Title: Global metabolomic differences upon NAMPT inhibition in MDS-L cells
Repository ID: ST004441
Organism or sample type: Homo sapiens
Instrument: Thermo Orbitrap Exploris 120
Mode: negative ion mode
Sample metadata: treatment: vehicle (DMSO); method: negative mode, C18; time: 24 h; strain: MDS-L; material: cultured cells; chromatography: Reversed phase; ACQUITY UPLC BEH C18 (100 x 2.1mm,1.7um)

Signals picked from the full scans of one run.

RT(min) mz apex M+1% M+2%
0.83 740.958 2.1e5 - -
0.83 910.994 1.7e5 - -
0.83 790.034 1.5e5 - -
0.83 594.961 1.5e5 - -
0.83 683.982 1.4e5 - -
0.83 919.959 1.1e5 - -
0.84 743.973 2.8e5 - -
0.84 869.991 2.2e5 64 -
0.84 942.941 2.1e5 - -
0.84 861.963 1.9e5 - -
0.84 892.005 1.6e5 - -
0.84 650.968 1.5e5 - -
0.84 500.977 1.4e5 - -
0.84 693.963 1.4e5 - -
0.84 628.982 1.3e5 - -
0.84 862.983 1.3e5 - -
0.84 706.967 1.3e5 - -
0.84 896.500 1.3e5 - -
0.84 322.995 1.3e5 - -
0.84 591.970 1.2e5 - -
0.84 818.968 1.1e5 - -
0.84 418.974 1.0e5 - -
0.84 640.965 9.9e4 - -
0.84 567.986 2.7e5 - -
0.84 575.495 2.5e5 - -
0.84 579.966 2.4e5 - -
0.84 739.979 2.1e5 - -
0.84 802.953 1.9e5 - -
0.84 731.951 1.6e5 - -
0.84 645.016 1.5e5 - -
0.84 821.982 1.4e5 - -
0.84 601.979 1.1e5 - -
0.84 686.955 1.1e5 - -
0.84 426.982 8.1e4 - -
0.85 582.980 3.8e5 - -
0.85 616.974 1.9e5 - -
0.85 765.985 1.8e5 - -
0.85 706.487 1.5e5 - -
0.85 510.980 1.5e5 - -
0.85 608.945 1.0e5 - -
0.85 763.941 9.9e4 - -
0.85 733.014 9.5e4 - -
0.85 496.010 9.1e4 - -
0.85 800.470 8.9e4 - -
0.85 610.987 6.7e4 - -
0.85 576.952 2.5e5 - -
0.85 658.955 2.3e5 - -
0.85 643.983 2.2e5 - -
0.85 238.994 2.1e5 - -
0.85 852.951 1.9e5 - -
0.85 799.000 1.7e5 - -
0.85 628.953 1.6e5 - -
0.85 322.001 1.4e5 - -
0.85 574.952 1.1e5 - -
0.85 127.997 1.1e5 - -
0.85 845.943 1.1e5 - -
0.85 347.020 9.8e4 - -
0.85 389.988 7.4e4 - -
0.85 868.925 6.6e4 - -
0.86 462.938 1.3e5 - -
0.86 456.972 1.2e5 - -
0.86 705.943 1.2e5 - -
0.86 87.045 1.1e5 - -
0.86 778.935 9.2e4 - -
0.86 587.954 7.8e4 - -
0.86 378.956 7.7e4 - -
0.86 113.024 7.7e4 - -
0.86 508.985 7.0e4 - -
0.86 426.961 3.9e5 - -
0.86 598.955 1.9e5 - -
0.86 428.977 1.7e5 - -
0.86 696.933 1.3e5 - -
0.86 346.974 1.2e5 - -
0.86 316.984 1.2e5 - -
0.86 566.923 1.2e5 - -
0.86 399.980 1.2e5 - -
0.86 196.983 1.1e5 - -
0.86 820.920 1.0e5 - -
0.86 398.988 1.0e5 - -
0.86 812.932 9.2e4 - -
0.86 374.969 8.5e4 - -
0.86 544.941 7.8e4 - -
0.86 390.982 7.7e4 - -
0.87 518.967 1.9e5 - -
0.87 494.949 1.9e5 - -
0.87 380.935 1.4e5 - -
0.87 458.967 1.2e5 - -
0.87 638.947 1.2e5 - -
0.87 484.977 9.5e4 - -
0.87 508.938 9.2e4 - -
0.87 124.040 9.1e4 - -
0.87 582.939 8.4e4 - -
0.87 122.025 7.7e4 - -
0.87 158.989 7.3e4 - -
0.87 534.941 7.1e4 - -
0.87 592.926 5.8e4 - -
0.87 185.043 1.8e5 - -
0.87 548.957 1.7e5 - -
0.87 466.954 1.4e5 - -
0.87 606.941 1.4e5 - -
0.87 648.926 1.0e5 - -
0.87 584.939 6.7e4 - -
0.87 634.911 5.8e4 - -
0.87 284.916 4.7e4 - -
0.88 314.969 3.3e5 - -
0.88 368.977 3.3e5 8 -
0.88 450.980 2.9e5 - -
0.88 344.958 2.9e5 - -
0.88 317.977 1.7e5 - -
0.88 412.946 1.4e5 - -
0.88 298.932 1.3e5 - -
0.88 454.930 1.2e5 - -
0.88 330.943 1.0e5 - -
0.88 536.933 9.3e4 - -
0.88 171.028 8.4e4 - -
0.88 382.956 8.3e4 - -
0.88 484.920 7.5e4 - -
0.88 239.077 5.2e4 - -
0.88 600.913 4.5e4 - -
0.88 386.943 2.2e5 - -
0.88 516.952 1.3e5 - -
0.88 436.964 1.2e5 - -
0.88 426.935 8.8e4 - -
0.88 322.968 8.3e4 - -
0.88 388.958 6.4e4 - -
0.88 556.944 5.5e4 - -
0.88 492.907 4.8e4 - -
0.88 134.035 4.8e4 - -
0.88 342.979 3.6e4 - -
0.88 286.974 3.1e5 - -
0.88 173.104 9.0e4 - -
0.88 532.926 5.8e4 - -
0.88 100.010 5.3e4 - -
0.88 450.922 4.5e4 - -
0.88 418.948 3.6e4 - -
0.88 118.016 3.4e4 - -
0.88 522.918 2.9e4 - -
0.88 264.953 2.8e4 - -
0.89 262.955 2.4e5 - -
0.89 104.954 1.1e5 - -
0.89 372.927 9.9e4 - -
0.89 384.951 9.9e4 - -
0.89 452.938 6.3e4 - -
0.89 100.934 4.7e4 - -
0.89 306.937 4.6e4 - -
0.89 224.952 3.6e4 - -
0.89 592.900 3.1e4 - -
0.89 434.949 1.1e5 - -
0.89 156.965 9.9e4 - -
0.89 302.948 7.5e4 - -
0.89 344.932 7.2e4 - -
0.89 494.923 4.7e4 - -
0.89 552.907 4.4e4 - -
0.89 392.938 4.1e4 - -
0.89 158.962 4.1e4 - -
0.89 442.909 3.7e4 - -
0.89 260.910 3.3e4 - -
0.89 490.915 3.1e4 - -
0.89 428.932 2.8e4 - -
0.90 222.937 2.0e5 - -
0.90 304.940 1.8e5 - -
0.90 180.067 1.3e5 - -
0.90 354.961 1.1e5 - -
0.90 258.913 1.0e5 - -
0.90 352.945 9.1e4 - -
0.90 306.956 8.2e4 - -
0.90 248.939 7.3e4 - -
0.90 290.924 6.6e4 - -
0.90 320.914 6.0e4 - -
0.90 502.936 5.5e4 - -
0.90 172.958 5.3e4 - -
0.90 340.916 4.6e4 - -
0.90 338.930 3.8e4 - -
0.90 280.895 3.6e4 - -
0.90 157.994 3.3e4 - -
0.90 362.898 3.3e4 - -
0.90 296.927 3.0e4 - -
0.90 130.944 2.8e4 - -
0.90 204.971 3.8e5 - -
0.90 232.966 3.3e5 - -
0.90 272.958 1.3e5 - -
0.90 198.075 9.2e4 - -
0.90 190.955 9.0e4 - -
0.90 220.945 8.8e4 - -
0.90 180.926 7.2e4 - -
0.90 252.083 7.1e4 - -
0.90 300.953 5.2e4 - -
0.90 310.935 5.2e4 - -
0.90 96.009 4.3e4 - -
0.90 180.952 3.9e4 - -
0.90 422.949 3.3e4 - -
0.90 308.953 2.9e4 - -
0.91 270.942 9.1e4 - -
0.91 170.080 7.7e4 - -
0.91 228.932 5.9e4 - -
0.91 420.933 5.3e4 - -
0.91 208.935 4.7e4 - -
0.91 236.931 3.5e4 - -
0.91 354.904 3.3e4 - -
0.91 256.927 3.1e4 - -
0.91 100.986 1.2e5 - -
0.91 188.046 5.5e4 - -
0.91 286.916 3.9e4 - -
0.91 328.901 3.8e4 - -
0.91 188.939 3.1e4 - -
0.91 244.963 3.1e4 - -
0.91 400.977 3.0e4 - -
0.92 262.929 8.8e4 - -
0.92 182.989 8.0e4 - -
0.92 306.898 3.5e4 - -
0.92 158.939 3.2e4 - -
0.92 107.025 2.9e4 - -
0.92 92.928 2.3e5 - -
0.92 238.911 5.7e4 - -
0.92 224.934 5.6e4 - -
0.92 398.981 5.4e4 - -
0.92 410.904 4.7e4 - -
0.92 208.921 4.7e4 - -
0.92 288.932 3.6e4 - -
0.92 198.892 2.8e4 - -
0.92 162.960 9.2e4 - -
0.92 176.984 5.8e4 - -
0.92 164.978 5.8e4 - -
0.92 240.947 5.4e4 - -
0.92 264.926 3.5e4 - -
0.92 360.906 3.1e4 - -
0.93 74.962 1.5e5 - -
0.93 115.040 8.2e4 - -
0.93 118.952 8.1e4 - -
0.93 76.959 5.8e4 - -
0.93 84.009 4.3e4 - -
0.93 234.869 2.9e4 - -
0.94 156.925 4.7e4 - -
0.94 194.947 3.5e4 - -
0.94 127.051 3.3e4 - -
0.95 216.928 5.9e4 - -
0.95 132.946 3.1e4 - -
0.95 274.887 2.8e4 - -
0.97 154.928 1.3e5 - -
0.97 98.967 3.1e4 - -
0.97 136.962 5.3e4 - -
0.97 107.025 2.9e4 - -
0.98 94.925 1.7e5 - -
0.99 75.009 1.8e5 - -
1.00 209.046 5.3e4 - -
1.01 194.906 2.4e5 - -
1.01 176.983 3.9e4 - -
1.01 94.925 1.7e5 - -
1.01 132.946 3.3e4 - -
1.01 96.922 3.1e4 - -
1.01 92.928 2.5e5 - -
1.02 129.056 1.7e5 - -
1.02 124.040 7.3e4 - -
1.02 143.035 2.8e4 - -
1.03 161.046 1.8e5 - -
1.03 109.041 7.7e4 - -
1.03 176.936 2.8e4 - -
1.03 97.041 9.8e4 - -
1.04 112.986 1.7e5 - -
1.04 307.112 1.0e5 18 -
1.05 135.895 4.7e4 - -
1.05 132.946 2.9e4 - -
1.05 136.892 1.3e5 - -
1.05 65.015 7.2e4 - -
1.06 164.072 1.5e5 - -
1.06 147.959 1.5e5 - -
1.06 195.906 4.1e4 - -
1.07 117.929 1.1e5 - -
1.07 80.002 4.3e4 - -
1.08 96.960 1.2e5 - -
1.08 211.929 6.0e4 - -
1.09 283.029 3.6e4 - -
1.09 94.981 9.8e4 - -
1.09 239.033 3.4e4 - -
1.12 201.026 3.4e5 - -
1.12 95.025 6.7e4 - -
1.13 109.041 8.1e4 - -
1.14 212.910 6.3e4 - -
1.14 164.072 2.3e5 14 -
1.14 238.969 9.8e4 - -
1.14 203.023 5.8e4 - -
1.14 174.947 4.2e4 - -
1.15 86.025 1.2e5 - -
1.15 124.040 7.7e4 - -
1.15 284.990 4.3e4 - -
1.15 187.010 1.1e5 - -
1.15 96.960 1.0e5 - -
1.15 85.004 6.9e4 - -
1.15 117.929 1.1e5 - -
1.15 202.026 5.2e4 - -
1.16 68.014 1.9e5 - -
1.16 192.959 2.8e4 - -
1.16 147.959 1.4e5 - -
1.16 101.036 2.8e4 - -
1.17 127.040 3.6e4 - -
1.17 115.051 1.4e5 - -
1.18 86.025 1.3e5 - -
1.18 121.030 8.9e4 17 -
1.19 126.905 7.8e4 - -
1.19 102.020 5.1e4 - -
1.19 97.041 1.2e5 - -
1.19 120.032 9.5e4 - -
1.19 210.931 6.6e4 - -
1.19 110.025 2.8e4 - -
1.20 121.030 8.0e4 - -
1.20 94.030 3.5e4 - -
1.21 147.959 1.4e5 - -
1.21 178.966 2.8e4 - -
1.21 192.965 4.9e4 - -
1.22 202.987 3.1e5 - -
1.22 299.006 7.4e4 - -
1.22 193.963 7.4e4 - -
1.23 235.979 9.6e4 - -
1.23 124.040 7.1e4 - -
1.23 160.977 4.0e4 - -
1.23 121.030 9.5e4 - -
1.24 87.020 4.5e4 - -
1.24 188.972 6.6e4 - -
1.25 112.986 1.3e5 - -
1.25 109.041 7.0e4 - -
1.25 176.950 5.3e4 - -
1.25 174.955 1.4e5 - -
1.26 174.992 1.4e5 - -
1.26 113.036 8.5e4 - -
1.27 75.009 2.2e5 - -
1.27 147.959 1.4e5 - -
1.27 116.035 7.4e4 - -
1.27 213.908 6.4e4 - -
1.27 86.025 1.3e5 - -
1.27 85.004 9.6e4 - -
1.27 99.020 7.8e4 - -
1.27 72.993 4.7e4 - -
1.27 127.040 3.5e4 - -
1.28 96.960 1.2e5 - -
1.28 121.030 9.0e4 - -
1.28 92.025 6.3e4 - -
1.28 111.020 4.6e4 - -
1.30 120.032 1.0e5 - -
1.30 94.030 3.0e4 - -
1.30 97.041 1.1e5 - -
1.30 94.981 1.1e5 - -
1.30 109.041 7.3e4 - -
1.30 124.040 6.8e4 - -
1.30 369.925 2.8e4 - -
1.31 121.030 8.6e4 - -
1.32 237.975 4.4e4 - -
1.32 176.950 5.5e4 - -
1.33 121.030 9.7e4 - -
1.33 115.051 1.6e5 - -
1.33 97.041 1.2e5 - -
1.33 69.009 7.0e4 - -
1.33 72.009 8.8e4 - -
1.34 312.823 1.4e5 - -
1.35 94.925 7.8e4 - -
1.35 82.030 5.1e4 - -
1.36 94.030 2.8e4 - -
1.37 74.025 2.6e5 - -
1.37 86.025 1.4e5 - -
1.37 85.004 9.4e4 - -
1.37 121.030 8.8e4 - -
1.37 78.959 1.4e5 - -
1.37 96.960 1.2e5 - -
1.37 126.905 8.4e4 - -
1.38 227.074 2.8e4 - -
1.39 124.040 7.6e4 - -
1.40 194.906 1.4e5 - -
1.40 176.950 5.1e4 - -
1.41 117.929 1.3e5 - -
1.41 96.960 1.1e5 - -
1.42 94.030 2.8e4 - -
1.43 118.016 3.2e4 - -
1.43 127.040 3.1e4 - -
1.45 120.032 9.8e4 - -
1.46 78.959 1.3e5 - -
1.46 94.030 3.8e4 - -
1.46 127.040 3.2e4 - -
1.47 86.025 1.2e5 - -
1.47 97.041 1.1e5 - -
1.47 72.009 8.8e4 - -
1.47 109.041 6.9e4 - -
1.47 103.004 4.1e4 - -
1.47 132.924 3.4e4 - -
1.47 217.960 3.1e4 - -
1.49 121.030 9.5e4 - -
1.49 89.024 1.2e5 - -
1.49 96.960 1.1e5 - -
1.50 176.950 4.8e4 - -
1.51 92.928 1.1e5 - -
1.51 120.032 9.9e4 - -
1.51 117.929 1.3e5 - -
1.51 96.960 9.5e4 - -
1.52 86.025 1.1e5 - -
1.52 124.040 7.1e4 - -
1.53 121.030 9.3e4 - -
1.53 85.030 5.3e4 - -
1.53 97.041 1.1e5 - -
1.53 109.041 6.6e4 - -
1.55 94.981 9.5e4 - -
1.55 118.016 2.8e4 - -
1.56 271.940 7.7e4 - -
